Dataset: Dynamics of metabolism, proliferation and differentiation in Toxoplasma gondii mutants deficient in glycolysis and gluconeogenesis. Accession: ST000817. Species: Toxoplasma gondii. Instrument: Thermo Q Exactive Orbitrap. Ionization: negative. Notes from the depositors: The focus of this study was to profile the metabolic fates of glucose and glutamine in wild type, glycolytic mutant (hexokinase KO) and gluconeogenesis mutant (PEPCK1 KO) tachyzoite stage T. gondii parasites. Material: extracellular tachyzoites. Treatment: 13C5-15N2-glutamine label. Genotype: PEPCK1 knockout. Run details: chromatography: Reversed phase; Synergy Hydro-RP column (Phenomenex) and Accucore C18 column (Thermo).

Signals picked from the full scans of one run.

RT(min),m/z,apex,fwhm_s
17.54,492.831,1.3e5,15
17.54,386.878,7.3e4,6
17.54,181.899,7.0e4,2
17.54,241.144,6.4e4,7
17.54,627.405,6.4e4,5
17.54,465.819,6.0e4,2
17.55,189.007,1.5e5,19
17.55,177.018,8.4e4,13
17.55,344.979,6.5e4,4
17.55,161.874,1.5e5,33
17.55,389.877,9.8e4,9
17.55,446.905,9.3e4,1
17.55,302.899,9.0e4,28
17.55,209.081,7.3e4,7
17.55,205.050,7.0e4,10
17.55,213.966,6.4e4,5
17.56,237.933,7.5e4,5
17.56,202.960,7.1e4,10
17.56,267.072,6.5e4,9
17.56,112.998,9.2e4,6
17.56,215.165,7.1e4,2
17.56,192.932,7.0e4,18
17.56,199.898,6.4e4,4
17.56,296.800,6.3e4,4
17.56,125.872,6.2e4,2
17.57,140.867,2.4e5,12
17.57,134.047,8.3e4,10
17.57,364.869,7.8e4,3
17.57,508.803,2.4e5,20
17.57,232.997,2.3e5,20
17.57,430.860,1.7e5,20
17.57,316.801,1.4e5,34
17.57,118.965,1.1e5,17
17.57,632.816,8.7e4,2
17.57,578.789,6.4e4,5
17.57,211.060,6.2e4,4
17.58,318.852,1.2e5,15
17.58,298.835,1.1e5,32
17.58,524.849,1.5e5,22
17.58,203.092,7.7e4,3
17.58,229.107,7.3e4,8
17.58,111.044,8.8e4,18
17.58,255.770,8.3e4,3
17.58,227.092,6.8e4,10
17.58,654.807,6.7e4,8
17.59,378.918,2.7e5,32
17.59,202.917,1.0e5,14
17.59,192.888,6.2e4,4
17.59,337.876,6.0e4,3
17.59,534.804,1.8e5,16
17.59,128.042,6.5e4,5
17.59,299.259,6.3e4,4
17.59,182.977,6.1e4,2
17.60,191.931,1.6e5,38
17.60,193.009,1.1e5,11
17.60,665.214,8.7e4,11
17.60,433.871,7.9e4,12
17.60,231.870,7.3e4,5
17.60,382.861,6.4e4,7
17.60,216.966,6.0e4,4
17.60,365.883,2.3e5,30
17.60,243.946,1.3e5,18
17.60,195.050,9.5e4,12
17.60,259.933,6.8e4,10
17.61,266.910,8.8e4,12
17.61,544.847,6.6e4,2
17.61,337.861,6.0e4,7
17.61,138.905,2.7e5,52
17.61,202.964,7.7e4,11
17.62,144.942,1.6e5,47
17.62,165.929,7.1e4,8
17.62,323.133,2.3e5,11
17.62,199.060,1.5e5,14
17.62,241.108,8.9e4,9
17.62,257.139,7.0e4,10
17.62,303.144,6.8e4,7
17.62,275.113,6.4e4,2
17.63,219.087,1.0e5,7
17.63,191.928,9.9e4,23
17.63,195.810,8.9e4,3
17.63,112.998,8.6e4,13
17.63,300.902,2.7e5,37
17.63,130.874,1.5e5,33
17.63,333.895,7.6e4,6
17.64,446.832,1.9e5,32
17.64,130.050,6.8e4,5
17.64,240.855,6.4e4,3
17.64,146.045,7.3e4,7
17.64,244.985,7.2e4,11
17.64,414.889,6.5e4,4
17.65,272.908,6.2e4,7
17.65,261.134,2.5e5,10
17.65,185.948,7.9e4,7
17.65,199.898,7.0e4,17
17.65,341.233,6.3e4,4
17.66,627.405,9.7e4,3
17.66,284.113,9.5e4,2
17.66,225.149,6.4e4,5
17.66,243.123,6.3e4,3
17.66,125.872,6.2e4,5
17.66,243.160,6.1e4,16
17.66,306.772,6.0e4,13
17.66,125.059,1.1e5,22
17.66,498.848,8.2e4,13
17.66,576.863,6.5e4,7
17.66,173.044,6.1e4,5
17.67,124.890,6.0e4,12
17.67,178.903,1.5e5,34
17.67,128.974,1.3e5,50
17.67,280.938,1.2e5,22
17.67,272.899,1.2e5,22
17.67,291.883,1.1e5,3
17.67,184.949,8.7e4,18
17.67,462.879,7.9e4,9
17.67,436.803,7.4e4,3
17.67,270.913,6.5e4,12
17.68,103.919,1.5e5,57
17.68,462.804,1.1e5,34
17.68,446.905,9.1e4,15
17.68,187.872,8.3e4,27
17.68,209.081,6.3e4,5
17.68,164.034,6.1e4,2
17.69,166.013,1.9e5,22
17.69,250.883,9.6e4,29
17.69,368.816,9.0e4,6
17.69,144.065,8.7e4,33
17.69,125.899,7.7e4,2
17.70,127.002,6.8e4,7
17.70,167.888,7.2e4,18
17.70,359.871,6.6e4,13
17.70,141.911,1.0e5,16
17.70,147.938,7.4e4,15
17.71,290.873,6.9e4,8
17.71,128.042,6.4e4,5
17.72,146.045,7.1e4,2
17.72,489.283,6.4e4,5
17.73,241.108,7.4e4,7
17.73,267.072,7.8e4,7
17.74,437.814,7.4e4,19
17.75,202.964,6.6e4,7
17.75,389.876,6.0e4,6
17.76,177.018,8.0e4,6
17.76,236.929,7.1e4,12
17.77,241.144,7.0e4,2
17.77,654.806,6.9e4,6
17.77,231.955,6.6e4,3
17.78,195.810,1.3e5,3
17.78,185.044,7.0e4,3
17.78,199.804,6.8e4,6
17.78,256.920,6.2e4,7
17.78,352.853,8.6e4,27
17.78,318.872,8.0e4,24
17.78,325.862,6.0e4,6
17.79,458.862,6.1e4,3
17.79,420.841,1.0e5,28
17.80,237.933,8.7e4,9
17.82,384.862,1.6e5,22
17.82,219.008,6.7e4,21
17.83,229.874,1.7e5,83
17.83,215.075,1.0e5,1
17.84,335.891,6.8e4,12
17.85,179.935,7.7e4,17
17.85,205.935,6.2e4,3
17.85,257.139,6.0e4,2
17.86,275.906,7.1e4,33
17.86,349.867,6.2e4,14
17.87,247.962,1.4e5,50
17.87,134.048,1.2e5,11
17.87,188.932,2.9e5,51
17.87,179.980,6.2e4,6
17.88,376.812,8.0e4,24
17.88,134.913,6.0e4,14
17.89,236.929,9.2e4,8
17.89,303.145,6.4e4,4
17.89,472.833,1.8e5,40
17.89,505.801,7.3e4,24
17.89,229.901,6.4e4,8
17.89,216.936,6.3e4,12
17.90,150.982,1.6e5,33
17.90,163.940,6.8e4,13
17.90,308.769,6.2e4,21
17.90,404.846,1.4e5,36
17.90,275.113,8.4e4,5
17.90,394.817,7.5e4,31
17.90,216.087,6.6e4,2
17.91,102.947,1.3e5,45
17.91,147.941,6.8e4,7
17.91,125.899,6.8e4,3
17.91,280.140,6.0e4,18
17.92,353.896,6.7e4,16
17.92,289.129,7.4e4,13
17.93,228.959,1.9e5,30
17.97,168.948,6.7e4,19
17.97,540.821,7.2e4,23
17.98,238.858,1.1e5,36
17.98,240.855,9.0e4,11
17.99,297.827,1.4e5,51
18.01,236.929,7.9e4,2
18.01,196.943,7.8e4,25
18.01,324.908,6.6e4,4
18.01,384.801,6.5e4,22
18.01,277.876,7.6e4,31
18.03,239.902,1.9e5,61
18.03,443.831,7.1e4,31
18.04,196.893,1.2e5,39
18.04,231.871,6.2e4,11
18.05,375.843,1.2e5,45
18.05,236.758,8.8e4,36
18.05,226.926,8.5e4,29
18.05,241.108,6.8e4,7
18.07,198.935,6.9e4,14
18.07,125.899,7.1e4,3
18.07,310.871,6.7e4,24
18.08,191.931,1.1e5,21
18.08,365.814,6.0e4,20
18.09,316.814,8.4e4,25
18.11,184.933,7.8e4,25
18.12,163.846,6.1e4,19
18.13,194.889,7.4e4,5
18.14,262.911,6.1e4,17
18.14,212.928,1.1e5,29
18.14,164.934,9.3e4,50
18.15,230.766,1.8e5,31
18.15,178.814,7.4e4,3
18.15,244.814,6.7e4,51
18.15,256.840,6.6e4,43
18.15,358.810,6.3e4,23
18.15,227.904,1.0e5,9
18.15,125.899,6.0e4,5
18.15,378.857,7.0e4,17
18.17,232.935,6.8e4,32
18.18,180.911,3.0e5,51
18.18,185.892,8.3e4,28
18.20,309.870,1.4e5,41
18.20,188.852,1.2e5,48
18.21,237.091,8.3e4,11
18.22,255.822,3.1e5,64
18.22,257.819,2.9e5,68
18.22,234.761,1.9e5,57
18.23,332.860,2.1e5,47
18.23,326.842,1.8e5,37
18.23,238.891,1.2e5,37
18.23,232.922,7.9e4,43
18.23,280.916,6.1e4,28
18.25,322.843,7.1e4,22
18.27,216.918,8.5e4,46
18.28,462.818,6.1e4,4
18.28,123.945,3.2e5,36
18.28,316.887,1.7e5,64
18.28,394.830,1.1e5,40
18.28,161.849,6.2e4,35
18.28,152.894,1.7e5,42
18.28,238.871,1.4e5,37
18.28,322.831,1.1e5,47
18.28,231.853,1.0e5,33
18.28,216.888,8.8e4,40
18.28,342.815,8.6e4,24
18.28,299.841,7.0e4,8
18.28,284.823,6.4e4,14
18.29,160.929,8.4e4,45
18.33,154.897,7.2e4,2
18.33,237.091,1.1e5,1
18.34,248.846,8.2e4,26
18.34,209.833,1.5e5,42
18.34,278.880,1.2e5,37
18.34,300.862,8.7e4,31
18.35,254.843,2.0e5,64
18.35,270.828,8.6e4,33
18.37,400.847,7.5e4,29
18.37,291.865,6.3e4,31
18.38,259.816,1.2e5,49
18.38,193.815,6.6e4,2
18.38,154.897,6.3e4,6
18.42,194.927,2.1e5,33
18.52,627.405,2.0e5,1
18.52,260.873,7.7e4,34
18.53,176.900,9.8e4,60
18.53,112.998,6.3e4,50
18.53,201.801,1.2e5,7
18.53,154.897,6.7e4,27
18.55,322.904,6.0e4,33
18.57,311.168,9.5e4,2
18.57,297.153,8.0e4,1
18.68,384.875,6.8e4,9
18.72,236.929,7.1e4,29
19.52,127.039,3.3e5,3
